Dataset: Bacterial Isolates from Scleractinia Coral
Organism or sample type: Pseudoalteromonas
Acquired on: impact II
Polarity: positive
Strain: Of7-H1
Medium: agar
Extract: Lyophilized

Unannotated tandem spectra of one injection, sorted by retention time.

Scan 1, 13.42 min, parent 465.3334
++++ (over 50%):
128.071
++ (5 to 20%):
310.274 / 465.332 / 266.283

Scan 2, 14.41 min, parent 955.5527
++++ (over 50%):
477.274 / 479.289
++ (5 to 20%):
173.096 / 475.259 / 121.101 / 183.077 / 459.263 / 139.086 / 165.066
+ (up to 5%):
215.143 / 107.049 / 279.175 / 461.279 / 79.054 / 145.064

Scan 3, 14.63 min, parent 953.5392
++++ (over 50%):
173.096 / 475.258 / 477.273
+++ (20 to 50%):
79.054 / 145.065
++ (5 to 20%):
479.290 / 131.049 / 107.049 / 183.078
+ (up to 5%):
158.072 / 165.066 / 139.087 / 147.080 / 121.101

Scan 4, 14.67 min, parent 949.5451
++++ (over 50%):
173.096 / 475.258
++ (5 to 20%):
79.054 / 145.064 / 131.049 / 650.277 / 262.104
+ (up to 5%):
479.291

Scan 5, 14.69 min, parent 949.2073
++++ (over 50%):
173.096 / 475.258 / 949.210
++ (5 to 20%):
477.273 / 79.054 / 145.065 / 650.277 / 262.104 / 131.049
+ (up to 5%):
772.458 / 389.181 / 630.866 / 687.406

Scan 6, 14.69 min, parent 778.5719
++++ (over 50%):
479.290
+++ (20 to 50%):
477.274
++ (5 to 20%):
183.077 / 139.087 / 165.066 / 107.049 / 281.189

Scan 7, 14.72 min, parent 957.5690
++++ (over 50%):
479.290
+++ (20 to 50%):
477.275
++ (5 to 20%):
173.096 / 183.077 / 139.086 / 461.281
+ (up to 5%):
107.049 / 281.190 / 165.066 / 157.097 / 145.065 / 174.099 / 121.101 / 79.054 / 215.143 / 295.205

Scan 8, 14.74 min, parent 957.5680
++++ (over 50%):
479.290 / 477.275
++ (5 to 20%):
173.096 / 183.077 / 139.087 / 461.280 / 165.066
+ (up to 5%):
157.097 / 121.101 / 281.190 / 79.054 / 107.049 / 174.100 / 215.143 / 253.195 / 323.201 / 459.265 / 145.065

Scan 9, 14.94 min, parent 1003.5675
++++ (over 50%):
1003.565
++ (5 to 20%):
813.340 / 86.096 / 226.118 / 297.109 / 630.865 / 517.241 / 389.182 / 772.459 / 425.168 / 595.348
+ (up to 5%):
407.157 / 632.266 / 829.505 / 284.197 / 355.233 / 926.424 / 545.815

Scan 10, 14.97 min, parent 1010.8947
++++ (over 50%):
1010.892
+++ (20 to 50%):
1003.900
++ (5 to 20%):
86.096 / 630.867 / 687.410
+ (up to 5%):
297.107 / 263.140

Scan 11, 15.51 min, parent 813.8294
++++ (over 50%):
244.129
+++ (20 to 50%):
813.828 / 86.096
++ (5 to 20%):
357.213 / 545.810
+ (up to 5%):
630.864

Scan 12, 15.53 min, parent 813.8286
++++ (over 50%):
244.129 / 813.829
++ (5 to 20%):
86.097 / 357.214 / 147.077
+ (up to 5%):
545.815 / 426.271 / 630.869 / 284.197 / 595.351

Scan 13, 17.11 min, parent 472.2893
++++ (over 50%):
164.016
++ (5 to 20%):
173.096 / 472.286
+ (up to 5%):
79.054

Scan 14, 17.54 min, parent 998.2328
++++ (over 50%):
998.232
++ (5 to 20%):
813.339 / 86.096 / 226.118 / 297.107 / 389.181 / 622.867 / 764.463
+ (up to 5%):
425.166 / 587.351 / 878.046 / 136.075 / 517.239

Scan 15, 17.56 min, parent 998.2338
++++ (over 50%):
998.232
++ (5 to 20%):
813.339 / 86.096 / 226.119 / 622.868 / 297.108 / 389.181 / 425.167 / 764.462 / 587.351
+ (up to 5%):
679.410 / 517.240 / 355.233 / 735.949 / 136.075 / 926.423 / 877.543 / 913.065

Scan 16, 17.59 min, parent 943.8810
++++ (over 50%):
943.878
++ (5 to 20%):
650.278 / 86.096 / 226.119 / 262.103 / 389.181 / 622.870 / 292.129 / 764.967
+ (up to 5%):
587.353 / 517.241 / 136.075 / 899.533 / 355.235

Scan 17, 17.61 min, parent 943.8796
++++ (over 50%):
943.879
++ (5 to 20%):
650.277 / 86.096 / 262.103 / 226.118 / 622.870 / 587.352 / 389.180
+ (up to 5%):
537.814 / 899.533 / 764.966 / 292.129

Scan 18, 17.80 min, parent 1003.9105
++++ (over 50%):
998.237 / 477.276 / 86.097
+++ (20 to 50%):
622.873 / 587.353 / 479.290 / 376.224 / 297.108 / 679.412
++ (5 to 20%):
284.195 / 537.818 / 764.967 / 425.168 / 813.343 / 835.328 / 735.954

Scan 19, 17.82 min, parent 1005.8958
++++ (over 50%):
998.232 / 86.097
+++ (20 to 50%):
622.871 / 479.290 / 477.276 / 376.222 / 679.409 / 813.339 / 835.320 / 587.352 / 263.140 / 764.964 / 226.119 / 537.818
++ (5 to 20%):
297.108 / 821.003 / 731.431 / 948.402

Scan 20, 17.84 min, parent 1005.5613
++++ (over 50%):
998.570 / 477.274 / 86.096
+++ (20 to 50%):
622.869 / 587.352 / 376.224 / 297.108 / 764.460 / 679.410 / 813.340 / 284.195
++ (5 to 20%):
835.324 / 537.815 / 226.119

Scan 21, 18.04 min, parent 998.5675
++++ (over 50%):
86.096 / 813.339 / 226.119 / 297.110 / 425.167 / 389.183 / 622.871
+++ (20 to 50%):
679.412 / 821.005 / 517.243 / 913.564

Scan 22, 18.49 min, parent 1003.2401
++++ (over 50%):
477.274
+++ (20 to 50%):
479.290 / 196.096 / 86.096
++ (5 to 20%):
764.965 / 517.239 / 622.870

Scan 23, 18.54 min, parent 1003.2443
++++ (over 50%):
477.275 / 196.097 / 86.097 / 827.355 / 311.125
+++ (20 to 50%):
479.288 / 764.464 / 587.350 / 679.915

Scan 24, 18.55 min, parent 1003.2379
++++ (over 50%):
477.275 / 196.097 / 311.124 / 86.096
+++ (20 to 50%):
827.355 / 479.289 / 622.870 / 764.965 / 389.186

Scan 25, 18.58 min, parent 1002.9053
++++ (over 50%):
477.275 / 311.125 / 827.354 / 86.097 / 196.097
+++ (20 to 50%):
622.869 / 764.966 / 679.409

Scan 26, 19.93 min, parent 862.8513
++++ (over 50%):
862.850 / 407.192
+++ (20 to 50%):
226.119 / 86.096
++ (5 to 20%):
520.277 / 537.816 / 313.186 / 284.195 / 856.849

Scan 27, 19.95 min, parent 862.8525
++++ (over 50%):
862.853 / 407.192
+++ (20 to 50%):
226.118 / 86.096
++ (5 to 20%):
520.275 / 587.352 / 622.873 / 426.272 / 310.140 / 284.196 / 355.235

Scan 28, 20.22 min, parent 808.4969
++++ (over 50%):
244.129
+++ (20 to 50%):
808.496
++ (5 to 20%):
86.096 / 357.213 / 147.077
+ (up to 5%):
284.196 / 622.867 / 537.816 / 426.270

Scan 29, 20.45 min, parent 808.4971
++++ (over 50%):
244.129
+++ (20 to 50%):
808.496
++ (5 to 20%):
86.097 / 357.214 / 147.077
+ (up to 5%):
134.097 / 426.272 / 537.818 / 587.350 / 376.224

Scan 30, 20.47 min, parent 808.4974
++++ (over 50%):
244.129
+++ (20 to 50%):
808.497
++ (5 to 20%):
86.096 / 147.077 / 357.214
+ (up to 5%):
426.272 / 537.819 / 284.198 / 622.869
